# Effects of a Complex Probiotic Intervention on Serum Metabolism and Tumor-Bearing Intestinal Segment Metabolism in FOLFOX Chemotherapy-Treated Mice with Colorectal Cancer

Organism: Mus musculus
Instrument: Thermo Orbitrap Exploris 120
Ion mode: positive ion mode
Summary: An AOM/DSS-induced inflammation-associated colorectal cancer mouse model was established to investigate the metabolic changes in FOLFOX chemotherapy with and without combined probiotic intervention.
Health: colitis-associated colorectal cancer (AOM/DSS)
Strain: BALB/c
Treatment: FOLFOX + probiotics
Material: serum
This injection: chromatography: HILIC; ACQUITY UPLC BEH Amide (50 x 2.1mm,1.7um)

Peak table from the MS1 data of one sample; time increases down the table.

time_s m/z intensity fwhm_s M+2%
70 205.075 1.6e5 3 -
70 326.217 1.4e5 3 -
70 482.422 1.4e5 7 -
70 739.987 3.2e5 12 -
70 714.029 2.5e5 21 -
70 563.524 2.0e5 9 -
70 711.005 1.6e5 13 -
71 79.230 1.7e6 4 -
71 79.008 1.4e6 3 -
71 79.452 1.3e6 4 -
71 356.982 2.7e5 11 -
71 882.548 1.9e5 5 -
71 167.091 1.9e5 4 -
71 562.524 1.8e5 5 -
71 716.556 1.7e5 11 -
71 883.540 1.6e5 6 -
71 291.999 1.5e5 6 -
72 289.041 1.3e6 19 -
72 395.048 1.1e6 21 -
72 337.050 3.8e5 19 -
72 745.092 3.1e5 8 -
72 366.082 2.9e5 11 -
72 714.565 2.5e5 19 -
72 291.038 2.3e5 19 -
72 420.551 2.3e5 32 -
72 482.324 2.1e5 32 -
72 194.070 2.1e5 19 -
72 91.966 2.0e5 9 -
72 366.549 2.0e5 18 -
72 722.535 1.8e5 3 -
72 392.051 1.8e5 19 -
72 725.528 1.7e5 3 -
72 421.549 1.7e5 17 -
72 178.040 1.5e5 11 -
72 566.076 1.2e5 5 -
72 448.051 2.9e6 20 -
72 874.074 1.8e6 19 68
72 442.060 1.6e6 20 -
72 821.070 1.4e6 19 -
72 399.162 1.2e6 5 -
72 550.062 9.9e5 19 -
72 229.082 7.0e5 6 -
72 609.056 6.1e5 21 -
72 1112.588 4.8e5 20 -
72 664.059 4.3e5 17 -
72 183.035 3.2e5 13 -
72 114.097 3.0e5 7 -
72 97.028 2.8e5 5 -
72 1110.591 2.3e5 20 -
72 879.066 2.2e5 19 -
72 723.533 2.2e5 4 -
72 714.998 1.7e5 15 -
72 981.575 1.6e5 5 -
72 286.044 1.6e5 19 -
72 885.541 1.5e5 3 -
72 976.085 1.4e5 19 -
72 143.064 1.4e5 9 -
72 370.172 1.4e5 3 -
73 1190.096 3.1e6 19 -
73 499.057 2.6e6 20 -
73 181.037 2.6e6 16 -
73 721.055 2.4e6 19 -
73 391.053 2.0e6 21 -
73 393.050 2.0e6 21 -
73 553.059 2.0e6 19 -
73 79.230 1.9e6 15 -
73 501.054 1.8e6 21 -
73 79.008 1.7e6 15 -
73 79.452 1.5e6 15 -
73 872.076 1.5e6 20 -
73 344.041 1.5e6 15 -
73 1188.099 1.4e6 20 -
73 817.077 1.2e6 17 -
73 450.048 1.2e6 20 -
73 871.078 1.1e6 18 -
73 389.056 9.7e5 19 -
73 662.060 9.4e5 17 -
73 503.051 9.0e5 20 -
73 79.674 8.4e5 18 -
73 78.786 8.2e5 14 -
73 232.043 7.6e5 18 -
73 870.079 7.5e5 13 -
73 495.062 6.9e5 18 -
73 980.080 6.6e5 19 -
73 230.046 6.4e5 15 -
73 723.053 6.2e5 15 -
73 360.977 5.5e5 11 -
73 979.081 5.4e5 15 -
73 603.064 5.4e5 20 -
73 211.071 5.0e5 6 -
73 345.003 3.9e5 15 -
73 269.074 3.9e5 6 -
73 978.084 3.8e5 18 -
73 79.896 3.2e5 20 -
73 874.575 3.2e5 18 70
73 552.560 2.7e5 8 -
73 549.065 2.6e5 16 -
73 715.146 2.5e5 14 -
73 343.296 2.4e5 13 -
73 654.072 2.2e5 23 -
73 711.571 2.1e5 12 -
73 196.067 2.1e5 12 -
73 715.130 2.1e5 13 -
73 199.970 2.0e5 15 -
73 601.071 1.7e5 13 -
73 868.083 1.6e5 9 -
73 721.534 1.5e5 5 -
73 180.037 1.5e5 11 -
73 132.455 1.5e5 16 -
73 438.379 1.5e5 42 -
73 564.522 1.3e5 7 -
73 884.538 1.3e5 3 -
73 747.090 1.2e5 6 -
73 132.899 1.2e5 18 -
74 552.060 2.3e6 19 -
74 554.057 2.0e6 15 34
74 873.075 1.8e6 19 -
74 497.060 1.7e6 21 -
74 819.073 1.6e6 17 -
74 551.062 1.4e6 19 -
74 658.067 1.2e6 17 -
74 823.067 1.1e6 17 -
74 339.047 7.7e5 17 -
74 1114.585 6.6e5 14 -
74 447.051 4.9e5 18 -
74 341.044 4.9e5 15 -
74 1186.103 4.9e5 19 -
74 815.078 4.7e5 17 -
74 983.074 4.4e5 17 35
74 1033.083 4.2e5 18 93
74 1116.583 4.1e5 13 -
74 234.040 3.9e5 17 -
74 1199.085 3.4e5 19 -
74 452.045 3.2e5 21 -
74 505.048 3.1e5 8 -
74 1031.086 2.8e5 19 -
74 714.982 2.5e5 19 -
74 872.574 2.4e5 17 -
74 86.071 2.3e5 8 -
74 141.067 2.2e5 9 -
74 827.061 2.2e5 18 -
74 346.038 2.1e5 16 -
74 554.557 2.1e5 14 -
74 551.561 2.1e5 5 -
74 312.547 2.1e5 17 -
74 343.041 1.9e5 12 -
74 78.564 1.8e5 17 -
74 666.055 1.7e5 24 -
74 98.096 1.6e5 55 -
74 452.394 1.6e5 12 -
74 132.677 1.4e5 19 -
74 205.086 1.2e5 8 -
74 115.063 3.2e6 7 -
74 660.063 1.2e6 18 -
74 605.062 1.0e6 20 102
74 656.069 5.7e5 25 -
74 720.019 5.7e5 17 -
74 878.068 5.5e5 19 -
74 1113.588 5.4e5 19 -
74 825.064 5.3e5 18 -
74 228.122 5.1e5 5 -
74 456.406 3.7e5 15 -
74 899.661 3.3e5 7 -
74 1111.590 3.1e5 19 -
74 1037.076 2.7e5 17 -
74 611.054 2.6e5 17 -
74 927.075 2.0e5 17 -
74 71.037 1.8e5 9 -
74 556.442 1.4e5 33 -
74 880.065 1.2e5 7 -
75 454.389 1.1e6 16 -
75 871.628 4.0e5 7 -
75 152.022 3.8e5 6 -
75 88.063 3.5e5 7 -
75 397.045 3.5e5 19 -
75 105.090 2.6e5 11 -
75 268.104 2.6e5 7 -
75 443.057 2.1e5 15 -
75 294.112 1.8e5 5 -
75 758.223 1.6e5 50 -
75 919.628 1.1e5 3 -
76 1198.084 2.8e6 20 -
76 136.048 1.1e6 6 -
76 1115.584 5.3e5 19 -
76 163.042 2.5e5 6 -
76 712.569 2.5e5 12 -
76 873.641 2.4e5 5 -
76 144.032 1.8e5 18 -
76 724.013 1.7e5 12 -
76 181.053 1.3e6 7 -
76 869.080 2.6e5 18 -
76 161.059 2.3e5 16 -
76 371.167 2.0e5 4 -
76 449.048 1.9e5 18 -
77 259.092 3.5e5 6 -
77 472.342 3.1e5 14 -
77 417.555 2.6e5 17 -
78 86.096 6.7e5 10 -
78 418.553 3.8e5 18 -
78 977.085 2.6e5 9 -
78 1070.414 1.7e5 13 -
78 1086.084 1.6e5 6 -
78 223.071 1.6e5 5 -
78 500.055 1.3e5 7 -
78 419.552 4.0e5 19 -
78 611.185 2.9e5 60 -
78 258.108 2.4e5 7 -
78 451.361 1.9e5 15 -
78 820.071 1.5e5 14 -
78 758.636 1.3e5 3 -
78 428.072 1.3e5 11 -
78 98.071 9.7e4 6 -
79 1118.578 1.6e5 21 -
79 610.056 1.4e5 5 -
79 191.081 1.3e5 13 -
79 980.578 1.1e5 5 -
80 364.552 1.7e5 16 -
80 473.554 1.4e5 10 -
80 72.044 9.9e4 6 -
80 752.560 9.2e4 3 -
80 553.559 1.8e5 17 -
81 452.374 6.6e5 15 -
81 684.203 3.9e5 60 -
81 335.222 1.4e5 8 -
81 822.069 1.3e5 12 -
81 1000.411 1.2e5 7 -
81 1113.086 1.2e5 10 -
82 999.079 2.1e5 16 -
82 1088.083 1.6e5 27 -
82 289.139 1.1e5 5 -
82 442.389 2.4e5 17 -
82 909.408 1.7e5 12 -
82 996.415 1.6e5 6 -
82 187.225 1.2e5 14 -
83 89.738 2.3e6 10 -
83 440.373 2.9e5 15 -
83 453.377 2.4e5 15 -
83 1087.419 1.6e5 7 -
83 1038.076 1.2e5 6 -
84 158.117 2.6e6 3 -
84 450.359 4.5e5 15 -
84 426.387 2.5e5 11 -
84 204.086 2.2e5 19 -
84 1115.083 1.6e5 13 -
84 88.021 1.4e5 21 -
84 859.668 1.2e5 9 -
84 813.625 1.4e5 4 -
84 165.066 1.1e5 5 -
85 89.849 1.5e6 8 -
85 686.201 2.1e5 58 -
85 997.747 1.7e5 11 -
85 843.576 1.5e5 17 -
86 226.082 9.5e5 6 -
86 828.606 2.1e5 23 -
86 980.744 1.9e5 7 -
86 472.555 1.7e5 18 -
86 551.561 1.3e5 5 -
86 825.589 1.2e5 5 -
86 89.514 1.2e6 7 -
86 173.085 1.9e5 45 -
86 86.175 1.7e5 14 -
86 548.067 1.1e5 5 -
86 231.087 1.0e5 5 -
86 86.287 9.1e4 7 -
87 446.326 5.0e5 11 -
87 87.044 2.7e5 3 -
87 839.700 1.6e5 13 -
87 492.418 1.3e5 7 -
87 438.379 9.6e4 6 -
87 201.911 8.2e4 7 -
88 827.603 4.1e5 15 -
88 89.290 3.0e5 13 -
88 170.970 2.8e5 19 -
88 805.720 2.0e5 14 -
88 999.744 1.4e5 12 -
88 443.057 1.2e5 12 -
88 731.691 1.1e5 6 -
88 807.736 4.9e5 13 -
88 808.563 2.1e5 13 -
88 846.596 2.1e5 20 -
88 801.588 2.1e5 8 -
88 871.578 1.9e5 26 -
88 89.402 1.5e5 11 -
88 85.076 1.2e5 15 -
88 838.682 1.0e5 13 -
89 414.358 1.1e6 11 -
89 186.944 2.8e5 26 -
89 130.086 2.3e5 8 -
89 807.508 2.0e5 11 -
89 805.544 1.5e5 9 -
89 870.592 1.2e5 5 -
89 979.593 1.2e5 4 -
90 176.078 6.2e5 5 -
90 181.033 4.9e5 5 -
90 334.122 2.5e5 3 -
90 229.081 1.4e5 3 -
90 628.499 1.4e5 8 -
90 358.277 1.2e5 8 -
90 98.071 1.2e5 5 -
90 869.596 1.2e5 5 -
90 412.342 3.6e5 12 -
90 317.095 2.4e5 4 -
90 104.107 1.8e5 24 -
90 953.095 1.5e5 4 -
90 334.924 1.4e5 5 -
90 420.311 1.1e5 5 -
90 672.526 1.0e5 9 -
90 794.087 9.9e4 3 -
91 116.045 2.2e6 5 -
91 89.849 1.8e6 9 -
91 89.514 1.4e6 9 -
91 89.625 7.0e5 15 -
91 794.626 3.2e5 11 -
91 685.204 2.9e5 59 -
91 791.604 2.4e5 13 -
91 88.050 2.1e5 5 -
91 202.918 1.7e5 21 -
91 73.040 1.3e5 6 -
91 139.050 1.1e5 5 -
91 222.097 8.6e4 5 -
92 819.639 2.6e5 13 -
92 827.703 2.2e5 12 -
92 400.369 1.9e5 7 -
92 197.007 1.4e5 4 -
92 244.079 1.2e5 5 -
92 218.989 1.2e5 5 -
92 719.016 8.7e4 6 -
92 116.107 1.1e6 3 -
92 422.327 9.3e5 11 -
92 825.684 1.7e5 12 -
92 167.069 1.1e5 5 -
92 277.216 1.1e5 4 -
92 208.097 9.1e4 6 -
92 101.071 9.1e4 9 -
92 130.159 8.4e4 5 -
93 313.139 2.6e5 7 -
93 851.637 1.4e5 6 -
93 338.342 1.4e5 23 -
94 793.622 4.6e5 12 -
94 203.015 2.7e5 8 -
94 356.262 1.6e5 9 -
94 424.305 1.6e5 14 -
94 875.574 1.5e5 8 -
94 820.639 1.4e5 12 -
94 999.081 1.3e5 5 -
94 78.399 2.6e6 5 -
94 90.410 1.2e6 11 -
94 90.521 5.8e5 11 -
94 271.092 2.1e5 4 -
94 792.611 1.8e5 8 -
94 998.414 1.8e5 5 -
94 849.624 1.2e5 4 -
94 341.008 9.9e4 5 -
95 799.668 2.5e6 11 -
95 90.186 1.0e6 11 -
95 114.066 9.3e5 15 -
95 386.327 5.8e5 9 -
95 90.297 4.9e5 10 -
95 720.609 2.1e5 11 -
95 706.513 1.6e5 7 -
95 709.603 1.6e5 5 -
95 205.086 1.5e5 15 -
95 90.633 1.4e5 9 -
95 795.632 1.4e5 9 -
95 361.201 1.1e5 5 -
95 88.852 1.0e5 4 -
95 191.081 9.3e4 8 -
96 104.070 1.8e5 27 -
96 817.703 1.8e5 25 -
96 345.002 1.7e5 9 -
96 87.407 1.5e5 9 -
96 714.982 1.1e5 7 -
96 927.075 1.0e5 8 -
96 102.128 3.1e6 65 -
96 78.175 2.1e6 3 -
96 81.066 1.3e6 4 -
96 78.511 1.2e6 9 -
96 797.653 5.9e5 10 -
96 464.386 4.2e5 7 -
96 705.654 3.4e5 9 -
96 87.295 3.2e5 10 -
96 789.675 2.4e5 12 -
96 872.575 1.9e5 8 -
96 301.139 1.8e5 7 -
96 349.201 1.6e5 7 -
96 706.675 1.6e5 5 -
96 86.847 1.6e5 9 -
96 744.551 1.3e5 8 -
96 714.029 1.3e5 7 -
96 312.547 1.3e5 5 -
96 739.989 1.1e5 6 -
96 471.557 9.0e4 3 -
97 396.311 2.6e6 9 -
97 394.295 1.3e6 9 -
97 708.599 1.2e6 9 -
97 772.641 2.7e5 9 -
97 78.622 2.6e5 9 -
97 85.028 1.5e5 9 -
97 89.962 1.4e5 6 -
97 554.555 1.2e5 5 -
